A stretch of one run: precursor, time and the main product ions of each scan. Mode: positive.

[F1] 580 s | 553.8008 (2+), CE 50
127.0868/0.542
143.1181/0.749
149.6318/0.155
155.0816/0.455
187.1082/0.319
196.5144/0.131
222.6277/0.153
228.4164/1.000
244.1283/0.134
287.3980/0.135
431.5105/0.136
523.1021/0.141
665.3806/0.155
835.4882/0.172
836.4725/0.162
936.4907/0.227
937.4966/0.143

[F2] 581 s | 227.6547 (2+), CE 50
70.0650/1.000
71.0682/0.019
84.0807/0.145
86.0963/0.062
101.1073/0.011
115.0868/0.012
129.1021/0.050
130.0862/0.056
147.1127/0.062
183.1489/0.095
211.1443/0.016
244.1654/0.076

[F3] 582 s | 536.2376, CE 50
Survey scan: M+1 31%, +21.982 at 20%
70.0651/1.000
84.0807/0.402
105.9683/0.295
181.1000/0.293
193.0464/0.294
207.0197/0.319

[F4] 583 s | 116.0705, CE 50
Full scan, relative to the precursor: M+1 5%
70.0650/1.000
116.0705/0.226

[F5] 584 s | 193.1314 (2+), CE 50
60.0555/0.057
69.0698/0.023
70.0650/1.000
71.0682/0.021
86.0963/0.172
95.0603/0.018
110.0712/0.028
112.0867/0.015
115.0864/0.011
116.0705/0.046
130.0974/0.018
136.0758/0.019
156.1130/0.022
158.0924/0.031
175.1189/0.139
228.4079/0.023
271.1766/0.014
288.2024/0.087

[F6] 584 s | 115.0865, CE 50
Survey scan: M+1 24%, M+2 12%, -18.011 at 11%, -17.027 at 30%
70.0650/1.000
77.7905/0.013
80.6634/0.015
97.0759/0.032
115.0865/0.081

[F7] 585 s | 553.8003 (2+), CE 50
127.0870/0.914
129.1018/0.210
143.1179/1.000
155.0818/0.391
183.1498/0.226
187.1075/0.624
197.1016/0.174
228.4002/0.487
228.4326/0.557
244.1298/0.314
381.9678/0.166
550.3473/0.213
634.5432/0.198
835.4827/0.365
936.4919/0.560

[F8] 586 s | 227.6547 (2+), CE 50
70.0650/1.000
71.0682/0.020
84.0807/0.157
86.0963/0.072
115.0868/0.015
116.0705/0.012
129.1024/0.046
130.0861/0.048
147.1126/0.054
183.1492/0.090
211.1444/0.023
244.1655/0.070

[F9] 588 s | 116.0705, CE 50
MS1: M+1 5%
70.0651/1.000
116.0706/0.218

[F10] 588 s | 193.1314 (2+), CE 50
60.0555/0.054
69.0698/0.021
70.0651/1.000
71.0685/0.017
86.0965/0.174
112.0870/0.013
116.0709/0.043
130.0973/0.015
156.1134/0.021
158.0923/0.028
175.1189/0.136
228.4169/0.054
271.1761/0.013
288.2031/0.100

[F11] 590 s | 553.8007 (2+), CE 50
115.0865/0.077
127.0871/0.203
143.1181/0.261
155.0819/0.232
187.1082/0.204
228.4172/1.000
325.1145/0.070
411.1781/0.081
542.1912/0.073
550.3398/0.091
671.7592/0.067
678.4138/0.089
835.4791/0.130
936.4907/0.203

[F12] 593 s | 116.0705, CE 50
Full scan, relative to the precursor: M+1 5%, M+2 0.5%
70.0650/1.000
116.0705/0.231

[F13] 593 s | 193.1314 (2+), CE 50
60.0555/0.056
69.0698/0.022
70.0650/1.000
71.0684/0.020
86.0963/0.154
112.0871/0.011
115.0865/0.013
116.0706/0.039
130.0976/0.012
156.1132/0.019
158.0925/0.028
175.1189/0.138
228.4240/0.043
271.1764/0.016
288.2032/0.094

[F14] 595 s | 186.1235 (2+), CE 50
55.0543/0.023
60.0555/0.049
70.0650/1.000
71.0683/0.020
72.0807/0.178
76.4349/0.010
112.0872/0.012
116.0706/0.045
130.0976/0.021
140.1439/0.011
142.0974/0.031
158.0923/0.031
175.1188/0.139
228.4060/0.041
228.4368/0.013
257.1609/0.019
274.1870/0.092

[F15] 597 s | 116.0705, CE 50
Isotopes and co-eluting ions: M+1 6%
70.0650/1.000
116.0705/0.239

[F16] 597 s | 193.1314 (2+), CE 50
60.0557/0.091
69.0698/0.034
70.0650/1.000
80.9949/0.034
86.0965/0.163
86.4167/0.034
129.0021/0.039
150.8084/0.031
175.1191/0.136
210.3841/0.032
211.3304/0.031
228.4063/0.073
228.4361/0.060
288.2031/0.090

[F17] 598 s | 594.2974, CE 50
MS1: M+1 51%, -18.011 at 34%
70.0650/0.898
94.0567/0.364
171.0775/0.325
173.1283/1.000
213.7912/0.282
226.8189/0.290
235.7870/0.278
387.9967/0.283
560.4500/0.299

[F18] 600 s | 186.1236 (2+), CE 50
55.0542/0.023
60.0555/0.049
70.0650/1.000
71.0683/0.014
72.0807/0.214
84.0809/0.012
111.4338/0.011
115.0866/0.016
116.0707/0.054
130.0980/0.018
142.0973/0.023
158.0930/0.039
175.1188/0.125
228.4084/0.028
274.1872/0.080

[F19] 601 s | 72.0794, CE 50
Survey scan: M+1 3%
53.0383/0.020
55.0542/1.000
57.0572/0.123
72.0807/0.982

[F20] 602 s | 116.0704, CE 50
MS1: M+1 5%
70.0650/1.000
116.0705/0.221

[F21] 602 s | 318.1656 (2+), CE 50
69.0698/0.117
72.0808/0.217
81.1574/0.048
86.0963/0.925
90.0549/0.121
93.2218/0.051
97.6349/0.047
99.9254/0.047
148.0362/0.049
159.0759/0.104
161.0262/0.053
205.0816/0.237
228.4174/1.000
245.7711/0.053
414.3901/0.058

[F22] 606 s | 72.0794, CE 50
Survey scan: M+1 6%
42.0337/0.011
53.0384/0.018
55.0541/1.000
56.0493/0.013
57.0572/0.154
72.0807/0.945

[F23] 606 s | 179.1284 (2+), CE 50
50.2268/0.022
56.3629/0.025
70.0650/1.000
84.0806/0.303
86.0962/0.192
93.3813/0.026
107.1017/0.021
129.1025/0.067
130.0866/0.126
147.1121/0.119
180.8457/0.026
228.4177/0.167
238.4862/0.020
254.7792/0.023

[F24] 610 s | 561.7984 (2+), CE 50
127.0867/0.458
143.1180/0.595
155.0817/0.251
171.0776/0.167
180.8805/0.139
183.1507/0.170
187.1083/0.381
194.7174/0.120
228.4116/1.000
466.0920/0.152
623.5460/0.174
769.0781/0.139
851.4551/0.207
952.4849/0.308

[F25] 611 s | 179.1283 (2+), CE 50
52.4168/0.014
69.0700/0.042
70.0650/1.000
71.0685/0.024
84.0807/0.273
86.0964/0.209
129.1023/0.080
130.0862/0.146
147.1129/0.136
228.4129/0.054
257.3339/0.015
260.1981/0.019
305.1778/0.013

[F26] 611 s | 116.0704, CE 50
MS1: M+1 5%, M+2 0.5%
70.0650/1.000
116.0705/0.212

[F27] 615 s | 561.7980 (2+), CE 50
127.0870/0.568
132.0565/0.358
143.1178/0.869
171.0759/0.594
187.1077/0.667
197.1004/0.349
228.4165/1.000
236.9117/0.308
239.5476/0.373
479.9387/0.367
566.3474/0.465
893.3762/0.379
952.4792/0.917

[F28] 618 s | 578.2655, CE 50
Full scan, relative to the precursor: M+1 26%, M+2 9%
70.0649/1.000
75.0556/0.086
97.3555/0.089
112.5638/0.083
136.6670/0.084
146.3150/0.098
228.4040/0.682
228.4365/0.396
245.1131/0.253
249.6933/0.096

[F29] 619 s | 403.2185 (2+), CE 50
95.1275/0.116
110.0966/0.417
118.2604/0.129
129.1022/0.559
142.3834/0.121
155.1179/1.000
183.1133/0.128
207.1110/0.170
225.1243/0.371
228.4176/0.679
260.1615/0.188
267.7682/0.120
336.5756/0.133
359.2299/0.199
471.1163/0.143
556.2968/0.125

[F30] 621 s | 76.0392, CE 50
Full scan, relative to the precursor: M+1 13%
40.3455/0.142
40.3479/0.124
51.7888/0.147
52.8787/0.126
55.2193/0.130
58.0652/0.580
59.0676/0.379
70.8013/0.119
76.0395/1.000

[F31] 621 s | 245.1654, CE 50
70.0650/1.000

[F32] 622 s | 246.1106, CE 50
70.0650/1.000
71.0683/0.582
84.0443/0.011

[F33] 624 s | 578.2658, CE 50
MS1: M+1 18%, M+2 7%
70.0650/1.000
144.6946/0.128
148.0655/0.133
228.4094/0.928
228.4396/0.294
245.1137/0.198

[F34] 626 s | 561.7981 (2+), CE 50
127.0863/0.110
138.4191/0.085
143.1184/0.296
171.0746/0.085
178.2418/0.072
187.1085/0.192
228.3952/0.145
228.4263/1.000
851.4755/0.138
952.4839/0.218

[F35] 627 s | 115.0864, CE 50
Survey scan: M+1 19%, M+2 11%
54.9124/0.015
70.0650/1.000
97.0760/0.033
115.0865/0.098

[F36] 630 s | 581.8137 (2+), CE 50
127.0868/0.249
143.0818/0.494
143.1175/0.206
155.0816/0.260
171.0760/0.318
183.1492/0.191
211.1461/0.153
228.4175/1.000
257.6162/0.152
279.7146/0.150
338.7828/0.133
354.9290/0.133
546.5131/0.172
555.2882/0.210
612.3152/0.723
636.9160/0.146
822.4440/0.219
879.4632/0.298

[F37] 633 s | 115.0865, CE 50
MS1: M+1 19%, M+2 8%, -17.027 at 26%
68.7113/0.018
70.0650/1.000
80.7991/0.018
115.0866/0.108

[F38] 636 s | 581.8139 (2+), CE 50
127.0869/0.230
143.0821/0.505
155.0820/0.222
171.0773/0.774
183.1497/0.387
228.4008/0.982
228.4330/1.000
254.4251/0.200
380.8423/0.191
505.7528/0.206
555.2918/0.308
612.3105/0.707
822.4675/0.210

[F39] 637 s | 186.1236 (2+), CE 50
55.0543/0.020
60.0556/0.056
70.0650/1.000
71.0684/0.076
72.0807/0.177
73.0845/0.011
116.0703/0.050
158.0928/0.027
175.1191/0.122
228.4055/0.111
228.4376/0.041
257.1607/0.015
274.1870/0.077
275.1908/0.024
309.1934/0.011

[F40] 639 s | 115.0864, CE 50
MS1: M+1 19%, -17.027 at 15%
46.9702/0.015
70.0651/1.000
97.0759/0.028
115.0865/0.097

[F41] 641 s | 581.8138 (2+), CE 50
143.0825/0.249
146.1270/0.241
217.5253/0.183
228.3479/0.230
228.3877/0.675
228.4034/1.000
228.4532/0.661
279.2802/0.201
497.2879/0.207
513.9304/0.260
612.3096/0.378
655.6205/0.219

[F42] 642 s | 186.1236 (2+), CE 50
55.0542/0.019
60.0556/0.044
70.0651/1.000
71.0684/0.017
72.0807/0.186
112.0870/0.014
115.0867/0.013
116.0704/0.046
130.0977/0.020
142.0976/0.022
158.0925/0.033
175.1189/0.140
228.4175/0.040
257.1595/0.017
274.1876/0.105

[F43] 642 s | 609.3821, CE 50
70.0651/1.000
225.1819/0.139
288.2038/0.394
322.1886/0.526

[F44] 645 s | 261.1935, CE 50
56.0494/0.033
57.0527/0.011
67.0541/0.011
84.0807/1.000
85.0840/0.586
86.0963/0.027
87.0996/0.015
101.1072/0.016
102.1105/0.013
129.1021/0.043
130.0868/0.024
130.1059/0.041
131.0893/0.014
147.1126/0.033
148.1165/0.024
244.1737/0.047

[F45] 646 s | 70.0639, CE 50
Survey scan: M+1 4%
43.0541/0.010
68.0494/0.008
70.0650/1.000

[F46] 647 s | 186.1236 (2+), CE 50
55.0542/0.016
60.0555/0.045
70.0650/1.000
71.0684/0.021
72.0807/0.193
112.0870/0.015
115.0867/0.012
116.0707/0.046
130.0974/0.019
142.0978/0.024
158.0923/0.031
175.1189/0.124
228.4066/0.019
257.1613/0.017
274.1873/0.096

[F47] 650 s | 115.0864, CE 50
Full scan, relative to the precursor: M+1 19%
70.0651/1.000
79.5323/0.015
91.5130/0.017
97.0758/0.030
112.2765/0.016
115.0867/0.132

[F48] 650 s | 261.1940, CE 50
56.0494/0.034
84.0807/1.000
85.0840/0.627
86.0965/0.031
87.0996/0.015
101.1071/0.017
102.1109/0.012
129.1021/0.039
130.0867/0.021
130.1057/0.036
131.0900/0.018
147.1123/0.033
148.1163/0.030
244.1736/0.058

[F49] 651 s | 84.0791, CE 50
41.0385/0.260
42.0338/0.019
56.0494/1.000
69.0572/0.011
84.0806/0.650

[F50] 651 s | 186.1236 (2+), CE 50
55.0542/0.018
60.0555/0.044
70.0650/1.000
71.0683/0.022
72.0807/0.179
112.0869/0.022
115.0866/0.012
116.0706/0.045
130.0977/0.016
142.0974/0.024
158.0923/0.037
175.1189/0.144
228.4244/0.046
239.1506/0.011
257.1604/0.020
274.1872/0.114

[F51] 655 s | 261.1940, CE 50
56.0494/0.036
67.0541/0.011
84.0807/1.000
85.0839/0.606
86.0964/0.026
87.1000/0.017
101.1072/0.015
129.1021/0.037
130.0871/0.022
130.1059/0.040
131.0900/0.019
147.1125/0.035
148.1166/0.026
198.1677/0.011
244.1738/0.049

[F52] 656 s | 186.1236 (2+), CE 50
51.9922/0.028
52.7184/0.028
60.0556/0.046
68.9114/0.025
70.0650/1.000
72.0809/0.234
73.6478/0.033
94.5425/0.028
96.7691/0.028
115.5491/0.030
116.0714/0.029
142.0970/0.038
171.6001/0.029
175.1187/0.138
228.4183/0.109
258.9590/0.030
274.1890/0.128

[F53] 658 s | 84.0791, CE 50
41.0385/0.267
42.0337/0.017
56.0494/1.000
84.0806/0.117

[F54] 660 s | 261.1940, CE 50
56.0494/0.038
67.0542/0.012
84.0807/1.000
85.0839/0.608
86.0964/0.028
87.0997/0.017
101.1072/0.017
102.1111/0.010
129.1020/0.043
130.0862/0.014
130.1057/0.039
131.0894/0.024
147.1126/0.029
148.1163/0.031
198.1676/0.014
244.1731/0.052

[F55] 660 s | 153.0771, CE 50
59.0595/0.120
88.0576/1.000
106.0681/0.172
135.0664/0.104
153.0779/0.055

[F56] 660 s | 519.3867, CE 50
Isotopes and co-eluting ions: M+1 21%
70.0652/0.533
84.0806/1.000
129.1026/0.456
243.1966/0.292

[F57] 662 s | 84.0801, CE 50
41.0385/0.260
42.0337/0.027
56.0494/1.000
84.0807/0.443

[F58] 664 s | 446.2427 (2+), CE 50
104.0530/0.214
127.0862/0.598
129.1021/0.497
130.0688/0.223
130.0865/0.257
141.1022/0.283
143.0818/0.254
147.1129/0.408
155.0815/0.291
169.0975/0.187
171.0767/0.298
228.3977/0.308
228.4294/0.807
244.1662/1.000
255.1455/0.195
497.2850/0.243
554.3069/0.502
625.3433/0.454

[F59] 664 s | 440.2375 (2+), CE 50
110.0715/0.425
127.0865/1.000
129.1022/0.148
143.0814/0.288
155.0819/0.460
156.0769/0.467
171.0766/0.253
183.1485/0.163
225.4144/0.127
228.4036/0.413
228.4335/0.205
240.1705/0.172
555.2963/0.182
612.3125/0.308
725.4042/0.262

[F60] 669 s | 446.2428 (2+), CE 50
104.0529/0.270
127.0865/0.678
129.1021/0.594
130.0687/0.272
130.0863/0.306
141.1020/0.388
143.0809/0.445
147.1126/0.400
155.0815/0.365
171.0759/0.347
175.0896/0.183
228.4260/0.501
244.1655/1.000
497.2831/0.177
554.3036/0.500
625.3373/0.546
722.3967/0.171
779.4131/0.243

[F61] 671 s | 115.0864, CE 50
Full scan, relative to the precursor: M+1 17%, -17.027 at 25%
54.9692/0.015
70.0650/1.000
97.0759/0.044
115.0865/0.089

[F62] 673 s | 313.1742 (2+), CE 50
70.0650/1.000
70.8177/0.040
86.0966/0.174
107.9271/0.036
108.4675/0.039
127.0865/0.129
134.8806/0.038
141.1022/0.054
175.1187/0.048
228.4178/0.397
255.1451/0.060
329.1955/0.076
400.2289/0.182

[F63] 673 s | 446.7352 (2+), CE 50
113.0712/0.091
127.0872/0.260
129.1026/0.264
130.0689/0.135
130.0867/0.211
141.1022/0.215
143.0815/0.271
147.1134/0.189
155.0813/0.210
171.0769/0.161
175.0901/0.098
228.4176/1.000
244.1667/0.317
255.1429/0.111
497.2837/0.103
554.3054/0.317
625.3372/0.360
779.4146/0.154

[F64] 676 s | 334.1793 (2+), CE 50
71.0690/0.076
72.0809/0.089
82.2742/0.071
84.0807/0.066
86.0537/0.112
86.0599/0.862
86.0964/0.080
91.0541/0.070
127.0863/0.137
143.0815/0.191
160.1349/0.074
228.4103/1.000
236.6472/0.066
246.6850/0.066
374.7861/0.070
400.2293/0.137
497.2860/0.138
554.3002/0.149

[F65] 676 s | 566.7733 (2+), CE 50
118.1848/0.109
198.5474/0.103
228.4173/1.000
991.9293/0.116

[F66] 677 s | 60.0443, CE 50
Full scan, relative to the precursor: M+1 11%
42.0338/0.181
43.0178/0.297
51.0568/0.021
60.0443/1.000

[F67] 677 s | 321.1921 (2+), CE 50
70.0651/0.880
84.0806/1.000
100.0215/0.104
110.0710/0.616
120.0813/0.083
141.9348/0.079
228.4168/0.320
263.1385/0.152
565.1310/0.078

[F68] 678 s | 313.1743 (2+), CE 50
70.0650/1.000
86.0965/0.028
101.0709/0.036
110.0712/0.024
127.0863/0.113
129.0663/0.030
140.0816/0.032
141.1019/0.032
155.0822/0.031
158.0921/0.026
175.1200/0.049
215.1156/0.026
228.4006/0.070
228.4330/0.077
249.1445/0.053
255.1449/0.042
329.1932/0.085
400.2294/0.203

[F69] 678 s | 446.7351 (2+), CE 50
115.0871/0.341
127.0868/1.000
129.1025/0.435
141.1025/0.631
143.0810/0.396
155.0811/0.642
155.1528/0.306
169.0968/0.367
171.0768/0.598
228.4050/0.395
228.4336/0.479
336.2213/0.254
497.2843/0.397
537.2792/0.336
554.3060/0.764
565.4864/0.307
625.3381/0.941
779.4193/0.571

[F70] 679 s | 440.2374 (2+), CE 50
104.7427/0.132
116.0711/0.127
120.5902/0.119
127.0865/1.000
129.1024/0.120
143.0819/0.190
155.0812/0.222
160.3803/0.116
171.0759/0.260
228.4016/0.978
228.4339/0.889
345.2573/0.115
356.6596/0.115
393.1887/0.117
543.4250/0.128
561.0049/0.122
725.3928/0.627
776.3494/0.123

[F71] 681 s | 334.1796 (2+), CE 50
72.0807/0.136
84.0810/0.072
86.0599/1.000
127.0863/0.184
141.1025/0.047
143.0811/0.256
155.0815/0.062
158.0935/0.063
171.0760/0.097
183.1122/0.052
228.4103/0.128
249.1452/0.110
255.1452/0.097
312.1653/0.067
329.1911/0.070
400.2298/0.186
497.2838/0.135
554.3100/0.195

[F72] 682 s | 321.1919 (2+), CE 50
70.0650/0.991
83.8941/0.056
84.0807/1.000
110.0711/0.849
120.0802/0.081
135.8079/0.057
166.0611/0.079
218.8895/0.060
228.3989/0.321
228.4312/0.496
263.1389/0.097
366.1086/0.059
381.6910/0.055
494.7142/0.060

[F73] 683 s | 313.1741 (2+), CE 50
66.1931/0.049
70.0649/1.000
86.0966/0.095
87.1957/0.058
108.1411/0.062
110.0710/0.113
121.2695/0.055
228.4117/0.176
329.1964/0.087
356.3922/0.063
400.2322/0.135

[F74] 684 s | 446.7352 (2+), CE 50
127.0867/0.379
128.9975/0.113
129.1020/0.180
141.1019/0.158
155.0815/0.186
175.1213/0.110
180.1947/0.104
226.1200/0.172
228.3965/0.316
228.4281/1.000
239.8323/0.096
307.5677/0.118
402.1049/0.102
497.2848/0.119
554.3057/0.249
625.3354/0.306
722.3991/0.129
779.4105/0.137

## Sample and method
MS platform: Thermo Orbitrap Exploris 240
Sample: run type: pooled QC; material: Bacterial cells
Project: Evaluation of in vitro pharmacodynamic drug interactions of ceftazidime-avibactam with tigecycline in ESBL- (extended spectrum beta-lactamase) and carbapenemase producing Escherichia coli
